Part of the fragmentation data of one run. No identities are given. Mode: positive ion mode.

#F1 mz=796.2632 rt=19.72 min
86.0790 21
95.1200 13
184.0320 308
227.2750 999
228.1080 14
578.1640 10
613.5421 166
614.0640 23
737.5430 96
778.3340 25

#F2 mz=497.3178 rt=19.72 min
86.0900 27
104.1111 318
105.1330 81
184.0441 502
185.0710 154
291.1740 15
314.3051 22
385.2380 87
441.2920 734
479.3951 102
497.3230 999

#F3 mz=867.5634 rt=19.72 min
108.1290 34
117.0841 30
123.0300 55
126.1011 29
144.9880 29
183.9991 185
202.9761 27
216.1120 30
221.9681 32
280.8881 32
284.9500 27
340.2150 76
366.3941 36
368.9290 35
415.2171 32
418.9650 28
423.4371 43
424.2030 32
429.2831 63
449.4310 262
461.1160 49
467.2940 999
467.7760 34
470.3310 33
490.0290 33
511.3580 54
582.0261 28
583.3600 28
606.4930 39
628.3150 27
653.8250 33
681.3670 27
684.6401 37
799.4351 41
840.4740 29
849.3690 32

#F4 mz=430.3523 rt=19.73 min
73.0031 204
74.0281 156
81.1011 199
91.1040 168
98.1041 184
98.9480 239
103.1010 331
117.0960 280
134.1530 934
135.1640 525
198.9601 200
203.1770 265
204.0491 196
205.0730 191
214.9720 396
216.0480 908
217.0020 415
217.8600 205
230.0440 285
230.7330 158
231.0410 999
231.8951 812
232.9290 249
267.0300 381
268.0010 261
280.9650 204
282.1520 346
283.0891 460
284.0721 338
297.9320 190
298.2680 226
298.9550 472
300.0820 724
350.1971 321
360.0490 671
412.4820 258

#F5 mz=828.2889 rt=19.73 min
80.9780 24
124.0530 34
137.0581 20
138.1180 19
557.0281 23
557.7340 34
558.1490 39
570.2360 19
570.8561 31
585.1040 25
597.8460 31
599.1620 39
611.8330 22
613.1750 53
626.0460 27
627.0240 59
639.9660 23
641.1260 47
642.1860 18
654.1251 49
655.1160 73
668.1830 51
669.1960 52
683.2740 48
696.0891 24
697.2820 33
711.1741 24
712.2971 27
740.2241 191
741.2051 999
741.8600 17
755.3010 71
769.0471 18
769.4061 22
783.3300 27
811.3760 56

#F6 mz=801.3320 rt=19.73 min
70.9780 29
81.0810 36
82.9890 44
85.0901 22
86.0450 13
95.1180 72
97.0310 46
98.0801 15
109.1231 69
119.1300 15
123.1530 34
124.0760 66
183.1960 24
184.1750 61
185.0950 16
245.1550 38
251.1080 15
262.2760 139
263.2271 196
267.2951 17
268.3120 17
278.1451 25
280.2531 999
281.2231 30
306.2800 317
324.2870 29
328.3851 36
329.3181 78
490.2241 16
517.9420 16
518.8410 21
586.0291 16
740.2510 53
766.3590 13
784.2910 334
785.2980 55

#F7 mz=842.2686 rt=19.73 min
124.9641 149
138.9680 35
163.1450 33
184.0770 326
286.1711 89
291.1470 62
293.1110 33
307.1300 42
321.1760 44
365.0211 31
486.0040 42
555.7971 32
569.7160 91
570.1061 39
571.7480 155
597.8340 155
598.2310 40
598.5410 43
598.9620 116
612.1400 41
614.1550 120
628.1140 999
642.5380 64
644.1660 50
669.7180 41
670.1091 53
671.8990 31
677.2950 52
683.9510 230
684.3800 309
685.9570 45
712.1780 37
740.2550 33
768.4640 47
774.3600 38
824.2720 84

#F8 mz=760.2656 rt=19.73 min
69.0141 41
70.9910 76
81.0820 178
82.0250 49
83.0311 60
84.0460 31
85.0820 79
86.1040 33
95.0390 265
96.1210 86
97.0381 25
109.1010 62
111.9891 16
123.0960 30
128.1480 34
137.1810 54
155.0981 357
156.1100 190
184.0520 214
185.1140 34
221.2210 25
238.2820 24
239.2450 305
240.2330 470
255.1290 23
256.1390 41
257.3090 40
264.9861 20
265.2970 77
282.2130 664
283.2291 999
283.8530 30
300.2101 64
300.8461 31
301.2130 39
417.2270 24

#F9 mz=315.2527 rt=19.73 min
54.8941 457
55.9180 107
56.9191 558
69.0150 231
71.0380 359
81.0330 576
82.0510 99
91.0340 424
92.0660 186
93.0900 135
95.0790 160
97.0720 237
105.0510 107
111.0940 140
121.0611 651
139.1050 999
147.1350 122
149.0231 441
150.9870 126
156.9971 95
159.1100 273
160.9970 103
166.9911 96
173.0810 110
175.0830 93
184.9861 437
187.1121 209
189.1660 94
203.1100 886
213.1700 151
225.0680 264
226.0870 669
227.0661 148
241.1440 285
297.0120 115
297.3451 170

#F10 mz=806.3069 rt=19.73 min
80.9790 115
81.9580 31
83.0040 24
84.0340 29
95.0600 103
97.1360 88
98.0810 69
99.1330 43
109.1120 58
111.0840 45
123.1230 68
125.0040 26
127.1010 34
137.1580 26
147.0381 29
154.0971 22
184.0930 999
185.1070 29
195.1161 25
222.2480 35
224.2500 25
239.9810 32
383.2220 31
408.3391 37
423.2180 23
430.3210 24
490.9580 105
491.9970 36
535.0131 25
535.9460 32
625.5870 75
646.3011 32
692.0820 21
749.5621 22
774.2440 24
790.2820 25

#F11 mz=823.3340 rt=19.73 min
81.0610 349
82.9470 294
83.9891 149
85.9880 172
95.0950 337
96.9780 348
98.1301 237
111.1070 379
121.0831 116
136.9340 116
184.0280 999
189.1661 82
196.0840 265
205.2290 107
212.2470 108
213.0781 96
222.1400 588
240.2010 841
266.1700 82
310.2461 212
340.3000 245
341.2090 107
403.6960 166
423.4030 518
431.4740 81
490.0170 800
533.8351 181
593.4271 106
600.8700 79
605.2620 163
623.6830 242
640.6810 135
705.4610 177
727.3510 85
744.5200 157
764.8160 81

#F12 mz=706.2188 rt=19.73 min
69.0500 24
82.9741 25
84.0160 19
90.8950 13
97.0811 15
97.9780 20
99.9510 13
111.1281 19
112.1150 34
126.0491 96
140.1330 132
154.1200 62
166.0381 14
168.1370 22
181.9731 14
184.0470 82
199.2071 26
210.2220 999
228.1270 17
301.1600 21
334.3870 12
356.7250 14
359.7910 12
441.4230 43
456.7380 18
458.8200 16
475.9711 35
489.8470 37
534.0060 20
534.3720 17
560.3430 13
595.3150 14
620.1901 14
643.3280 14
644.4790 13
688.2170 26

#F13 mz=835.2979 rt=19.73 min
79.0400 157
81.0540 999
95.0540 351
97.0680 158
109.1360 169
124.0820 101
139.0391 96
148.8630 100
151.1400 122
167.1131 92
184.0891 408
223.1480 112
239.1301 124
240.1081 104
241.1191 473
279.1201 269
282.0140 147
285.9281 175
298.9991 247
300.1760 156
301.0900 199
306.2331 81
355.0790 237
355.9730 345
357.0270 400
358.0960 100
358.9630 105
361.0991 126
399.6720 95
468.8111 108
510.8900 91
559.9410 132
665.1121 77
693.5161 82
766.3630 115
784.1490 92

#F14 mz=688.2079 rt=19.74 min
68.9890 277
70.0530 133
73.9810 187
83.0441 270
97.0890 285
98.0340 80
110.9720 262
112.0830 58
127.1640 59
129.9730 52
141.0890 85
184.1010 378
185.1300 274
210.2200 120
211.2350 143
229.0301 82
330.2941 53
359.0871 56
359.7940 50
360.1610 55
362.8870 49
395.9180 64
415.0011 75
433.2600 65
476.1911 49
489.9430 999
491.0290 966
491.4870 186
523.0790 65
533.8900 398
534.3280 181
534.9080 181
535.2780 160
619.1000 50
629.3381 46
645.1461 82

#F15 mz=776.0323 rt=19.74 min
95.0520 57
155.0461 136
184.0071 95
239.1921 285
256.2470 68
282.2150 999
300.0940 29
385.7310 139
400.8980 61
426.8530 62
427.7150 95
441.9590 49
468.8801 44
470.0480 99
484.7501 42
499.7090 35
500.9651 31
510.8260 32
511.2090 42
511.9560 264
515.5361 111
515.9880 49
516.8391 55
527.0700 37
527.6221 38
542.8851 65
543.8480 127
553.8990 28
564.8591 31
565.7661 37
578.8511 30
579.8270 90
593.0010 69
606.9740 79
611.7930 33
717.1370 80

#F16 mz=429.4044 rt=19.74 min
70.9710 79
73.0190 81
98.1110 106
134.0621 903
139.0520 114
149.0501 79
185.1521 91
186.1001 79
199.0491 170
203.1131 250
204.1790 282
205.1030 174
213.0480 98
214.9921 311
216.0680 110
216.9621 308
228.9850 140
229.9920 314
231.0110 999
231.9500 79
232.9860 134
266.0350 108
267.0140 439
280.0700 90
281.1230 437
282.0830 131
283.1031 446
296.0141 85
297.0370 347
298.0940 155
299.0370 576
349.1560 224
358.8481 157
359.2201 155
365.1071 127
373.3200 270

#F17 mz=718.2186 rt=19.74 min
67.0590 154
81.0690 428
82.0750 113
83.0500 92
84.0600 80
94.9990 456
95.9290 322
97.1010 348
98.9920 69
109.0510 342
114.1360 90
123.1440 360
124.1180 184
126.0020 72
138.0320 74
184.1391 266
205.1590 93
222.2510 331
223.1890 502
240.0510 272
241.1821 999
386.8391 77
402.8181 75
428.8340 135
429.7701 138
459.3360 77
471.8280 118
500.1310 83
513.9601 104
524.7411 93
539.8420 83
568.7601 86
603.6820 73
608.8530 73
659.1630 72
701.4780 112

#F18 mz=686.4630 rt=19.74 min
68.9880 59
73.0110 72
81.0570 66
83.1071 87
85.0500 77
91.0760 134
95.0940 131
110.9621 80
119.0720 999
125.0380 67
129.0200 186
133.0080 358
134.9850 131
147.1320 69
148.9900 102
150.8590 58
175.1240 62
183.9920 85
222.9771 96
239.0870 114
251.0321 92
267.1431 339
279.2020 240
354.8970 72
356.2101 93
357.1571 108
359.0261 184
359.8470 110
360.8960 134
385.0260 61
413.2800 69
429.1151 68
431.1641 261
571.5470 716
630.5370 62
669.5181 77

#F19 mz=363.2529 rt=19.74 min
56.9721 472
66.9790 23
68.9581 66
71.0650 67
80.9900 94
83.0691 44
85.0491 52
89.0510 48
94.9860 94
96.9560 34
102.1151 77
107.0640 36
109.0200 69
121.1411 48
123.0530 151
134.9270 28
137.0040 23
142.9291 65
144.9930 51
148.9700 999
158.9131 30
163.0191 39
175.1161 33
191.0690 21
194.9880 64
202.0620 126
214.9690 36
232.9190 37
244.8790 27
250.9760 363
306.1181 39
307.1240 251
341.3020 27
345.0190 42
345.3740 34
363.2580 817

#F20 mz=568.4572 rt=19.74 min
61.9170 13
81.0240 55
83.0490 17
83.9981 17
95.0401 19
102.0890 18
104.0840 38
109.1150 12
119.0331 14
123.0471 159
142.0270 28
145.0841 13
175.1640 21
184.0391 70
198.1451 25
202.1481 65
239.1561 16
241.0000 13
284.0461 17
285.1591 23
311.3391 107
312.3461 16
328.2201 14
337.3540 14
368.3951 999
369.1880 23
394.4360 43
427.2580 33
436.4160 68
468.3961 30
486.2220 13
512.3671 18
515.4050 14
541.5771 12
550.5510 18
568.4600 901

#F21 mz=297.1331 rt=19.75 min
54.9490 206
56.9271 549
69.0180 208
71.0740 180
72.9820 237
74.9740 64
81.0650 190
85.0970 138
91.0740 215
93.0151 130
95.0720 140
107.0910 56
109.1490 88
111.1120 135
121.1620 100
132.9820 160
135.0400 87
139.1170 54
149.0580 48
163.0830 45
173.1081 41
185.0580 55
213.2441 60
215.0350 48
223.2370 156
225.0670 319
226.0120 149
227.0260 999
228.0560 43
229.0180 132
237.0550 66
241.1400 513
265.0201 42
279.1650 450
280.9500 108
282.9520 183

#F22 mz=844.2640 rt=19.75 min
80.9980 88
87.1041 117
94.9600 157
133.0350 84
155.0960 140
165.1000 112
184.0160 999
195.9530 132
202.1010 94
283.2160 79
323.2030 357
325.0800 78
345.2070 105
414.1440 81
430.4640 87
484.1720 82
528.0380 90
532.1130 77
576.2211 118
583.7420 166
584.3430 82
589.9750 208
644.4440 253
655.1580 86
672.0560 431
673.3171 180
696.2220 104
711.0580 83
712.2250 78
733.2710 113
771.2290 76
784.4750 173
785.7390 138
788.1480 109
808.4570 181
827.4580 88

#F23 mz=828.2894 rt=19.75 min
95.0140 64
124.9721 87
184.0161 563
253.1770 65
311.0840 57
334.0920 126
379.1270 65
429.2090 67
489.9650 86
497.1960 73
508.5470 62
558.2401 94
563.3550 60
571.9321 106
582.2520 57
585.7740 62
628.1610 81
644.2080 138
647.5041 110
655.1560 121
657.4941 65
669.0391 88
670.0540 61
682.9141 71
684.1130 78
711.6451 62
739.8340 85
740.2720 135
741.1970 223
742.2020 999
756.3091 108
760.0130 61
768.2790 59
768.9790 66
809.2020 57
812.4570 92

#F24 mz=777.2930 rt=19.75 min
81.0720 82
83.0351 44
85.0710 27
95.0180 56
137.1750 52
155.0390 170
183.9951 221
185.0921 36
239.2460 322
282.2210 999
300.1920 29
357.8641 43
384.8800 98
385.6950 61
425.7881 24
427.8930 102
442.8240 55
468.9101 27
469.7151 45
470.1030 71
475.9101 40
476.9470 28
510.8600 38
512.0031 131
514.7971 27
515.7750 80
526.8840 25
538.7820 35
543.8530 136
554.0460 32
565.0650 51
579.8721 88
593.1821 29
607.0350 60
651.4031 24
717.0920 79

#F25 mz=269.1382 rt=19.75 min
45.9230 41
54.9560 279
56.9841 999
57.9110 94
66.9940 32
68.9560 92
70.0850 125
71.0570 488
83.1180 118
84.0930 32
89.0701 51
95.0761 160
96.9450 43
98.0700 32
99.0471 949
100.0130 310
101.9341 65
109.0680 90
149.0600 69
153.9970 46
157.9861 247
160.1300 62
171.8010 48
175.1550 73
199.8840 64
206.2470 52
209.9490 37
213.1260 52
213.8750 33
214.2190 108
217.0970 34
228.1290 197
234.1341 58
241.7691 44
252.0020 75
252.9840 37

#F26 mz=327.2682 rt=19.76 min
56.9861 492
58.0220 63
67.0180 92
68.9770 98
71.0800 261
80.9750 106
83.0390 84
83.9810 100
88.0381 78
95.0170 199
97.0560 88
99.0090 999
102.0871 74
109.0300 71
111.0780 63
123.0890 162
144.9450 70
152.0200 63
153.0851 160
161.0340 71
171.0430 144
173.0511 100
174.9810 203
197.1530 62
202.0100 221
203.0760 108
215.0410 95
228.8170 65
229.2460 54
232.9581 281
251.0160 184
267.0040 65
270.3061 578
271.1130 104
312.2231 113
313.3580 89

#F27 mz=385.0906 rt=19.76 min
57.0420 30
71.0661 17
73.0210 158
80.9830 27
89.9361 26
91.0380 157
99.0200 151
102.0640 62
109.1300 17
123.1180 39
149.0170 152
159.9610 37
167.0291 152
171.8481 16
184.0650 18
201.9150 18
215.1130 17
221.0940 373
225.0430 999
227.0350 158
229.0010 25
239.0220 440
243.8500 20
281.0110 43
283.1440 19
284.9020 30
295.1690 141
299.0240 247
312.8990 34
313.2990 19
329.0020 17
329.3430 30
334.9900 39
356.7510 348
357.4030 18
367.2040 19

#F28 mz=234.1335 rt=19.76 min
44.9490 119
54.9180 156
57.0320 122
58.9911 74
69.0090 110
71.0731 213
81.1150 52
82.9550 223
85.0080 61
89.0430 94
93.0610 57
95.0700 54
101.0360 227
105.0170 71
107.0610 65
111.1090 814
118.0901 40
121.0600 49
122.0770 40
122.8560 52
129.0070 98
130.9660 43
136.0560 41
147.0761 120
150.0091 49
155.0331 844
173.0060 960
178.0110 75
178.8451 68
190.0340 40
192.0500 59
199.0771 115
206.1070 99
216.0270 68
217.0870 999
219.1440 52

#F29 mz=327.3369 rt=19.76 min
56.9880 234
58.0000 69
62.0620 120
68.9980 48
71.0770 98
73.0180 68
81.0740 76
84.9380 161
90.9651 56
95.1220 62
97.1180 86
98.9380 177
99.9180 45
107.1060 47
109.0620 54
139.1780 42
152.9770 72
163.0970 44
184.0350 49
187.1111 43
198.9640 63
201.9611 82
209.1220 62
216.1440 45
221.0641 621
225.0120 412
233.9320 138
239.1131 999
251.9510 71
254.1311 42
271.2430 63
272.0551 47
293.0180 47
300.0840 61
310.2380 168
311.2240 101

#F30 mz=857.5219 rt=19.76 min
74.0481 66
85.9661 54
125.0500 52
184.0271 359
186.0140 45
200.8220 39
226.8640 34
282.2610 48
289.1390 58
301.2971 180
313.6620 39
322.6770 41
328.2440 79
333.3390 34
335.1140 35
337.9310 38
413.2540 737
415.1720 46
438.9300 42
467.2210 999
467.8030 34
505.1170 47
549.6640 38
553.2330 142
553.6490 39
591.3310 45
621.1351 44
647.8470 39
668.8461 38
674.5430 34
680.3350 63
696.3330 46
710.4760 46
740.4280 60
811.3870 49
839.6371 57

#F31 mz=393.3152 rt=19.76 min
57.0490 105
57.9640 17
70.9870 52
71.9830 20
81.1030 22
83.0890 40
95.0960 30
97.1041 20
99.1071 16
109.0500 33
111.0860 21
123.1080 26
145.0150 11
149.0010 231
150.0190 194
151.0090 121
165.0890 11
166.9711 25
167.8560 29
168.8770 16
190.9871 12
197.0880 27
201.1400 51
215.1280 29
225.1880 19
239.1870 11
251.0871 15
253.1911 401
267.2630 27
281.2521 22
295.1441 15
309.3300 999
337.0930 52
365.3061 70
375.0730 11
375.4330 17

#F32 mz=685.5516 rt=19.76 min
69.0280 28
70.9720 21
72.9430 46
80.9570 25
83.0770 25
85.0110 37
91.0400 29
95.1341 28
119.0920 74
119.9750 29
121.0320 20
123.1400 36
129.0640 23
133.0400 27
149.0020 134
149.9260 28
167.0270 52
184.0160 33
202.0760 21
221.0460 27
225.0260 92
239.1290 38
272.3191 30
299.1771 33
327.1671 28
342.0320 33
355.1221 41
355.9680 73
358.9221 84
360.0650 56
368.3600 19
429.0840 31
430.1160 94
570.6021 999
571.1310 31
629.2460 20

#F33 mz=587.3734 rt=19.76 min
82.9970 186
97.0090 196
102.1261 196
123.0661 239
184.9931 124
202.0490 130
233.1091 281
284.9241 303
313.0171 140
319.2930 193
325.2540 147
333.2920 127
369.3541 121
375.2010 523
398.2561 190
401.1950 133
413.3340 557
426.4590 160
431.2460 938
445.3771 231
457.3530 281
459.1090 129
469.3080 641
475.2120 136
487.3051 999
487.7341 351
501.1950 131
501.5740 156
513.3411 371
525.4000 446
526.4440 125
528.2730 146
531.2070 302
543.4661 808
551.8640 131
569.4520 264

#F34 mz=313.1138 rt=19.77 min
54.9571 19
57.0370 38
71.0480 10
73.0121 11
91.0851 999
99.1111 56
148.9320 487
225.0791 43
226.9830 10
241.0920 16
257.1300 10

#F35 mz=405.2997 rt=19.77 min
56.9371 474
66.9820 47
71.0390 749
73.0400 49
81.0211 55
85.0400 211
95.0910 136
109.0310 82
110.9911 41
120.9821 88
135.0600 41
148.9070 999
151.1060 55
163.0481 52
177.1340 44
202.1350 42
223.1600 42
223.8740 43
226.1320 70
227.0050 109
227.9180 127
236.0220 64
237.0690 73
240.9441 99
242.0000 54
292.0760 122
292.8521 41
293.2360 183
298.0481 86
299.8510 64
301.9431 55
348.2941 76
349.2200 277
363.1681 118
369.3340 73
387.2300 133

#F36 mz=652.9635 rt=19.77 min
221.0610 60
247.2161 57
357.7241 107
385.0170 74
385.6880 365
400.6700 169
416.0901 82
417.0581 56
426.9030 128
427.7061 377
431.9331 59
442.8430 94
458.0590 56
468.8461 239
469.8050 455
484.9730 183
486.7031 58
511.5300 125
511.9550 716
515.0480 58
515.7600 134
518.4221 102
525.1620 131
526.9800 451
529.1780 56
529.6730 79
544.0040 174
554.0340 999
554.8721 61
555.4840 55
559.0330 87
581.2700 862
581.7711 120
585.9720 262
636.1610 89
637.4060 585

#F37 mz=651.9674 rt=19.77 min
359.8500 67
367.1910 69
369.2821 88
382.9430 77
383.9170 52
394.1700 56
398.3730 76
398.8430 71
399.2300 67
399.7140 172
423.3630 60
425.8281 308
426.2060 138
440.9040 86
441.7970 67
454.6911 60
467.9360 242
469.2710 58
482.6550 87
491.6920 50
492.1840 63
508.8420 72
509.9500 457
510.7631 69
511.1190 67
513.9620 94
524.1381 88
524.9180 410
525.3651 89
536.4850 54
552.0170 999
556.1910 67
556.9280 122
583.6721 92
584.0430 231
584.5880 61

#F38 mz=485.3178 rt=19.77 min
56.9120 11
59.9841 40
87.0861 11
97.0970 10
102.1030 30
121.1200 10
123.1010 11
149.0331 20
165.1661 12
183.9800 13
202.0531 21
203.0610 10
286.2220 15
317.0771 59
318.0940 72
339.2030 17
345.1291 20
373.2170 246
374.2000 678
415.2050 14
426.3130 10
429.2600 147
429.8351 11
430.3351 999
430.9881 12
468.3730 20

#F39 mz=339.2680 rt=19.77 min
55.0580 80
56.9490 252
66.9920 47
68.9660 163
71.0110 74
81.0311 140
82.9671 174
84.0571 42
85.0210 66
94.9971 136
97.1270 179
107.1000 53
109.1120 112
111.1190 94
121.0180 132
123.1240 116
125.1660 46
135.0791 95
137.1601 35
145.0531 50
147.0421 38
149.1070 57
150.9421 31
157.1440 34
175.0860 60
213.1620 36
227.2110 63
228.0840 98
241.0701 33
257.2400 66
265.3141 41
269.2400 38
279.0121 34
283.1081 999
311.2541 89
321.2270 98

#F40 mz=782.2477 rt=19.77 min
85.9781 49
123.0410 17
133.0471 15
147.0120 22
167.0670 27
184.0690 999
185.0481 129
193.1800 22
215.9140 20
269.1060 13
272.8271 26
297.0831 13
299.1550 16
339.3350 17
340.0370 19
401.1130 23
413.0760 104
413.4140 68
426.3050 15
435.0970 17
441.5321 30
451.1851 22
498.1930 15
527.4730 16
529.5760 14
561.3541 22
634.3060 17
637.1730 13
650.5430 15
654.3710 14
669.4150 20
724.3760 26
724.6950 14
737.4661 18
765.5690 17
766.1340 14

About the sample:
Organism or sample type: Homo sapiens
Instrument: Orbitrap Eclipse
Method: MS/MS in quadrupole linear ion trap
Material: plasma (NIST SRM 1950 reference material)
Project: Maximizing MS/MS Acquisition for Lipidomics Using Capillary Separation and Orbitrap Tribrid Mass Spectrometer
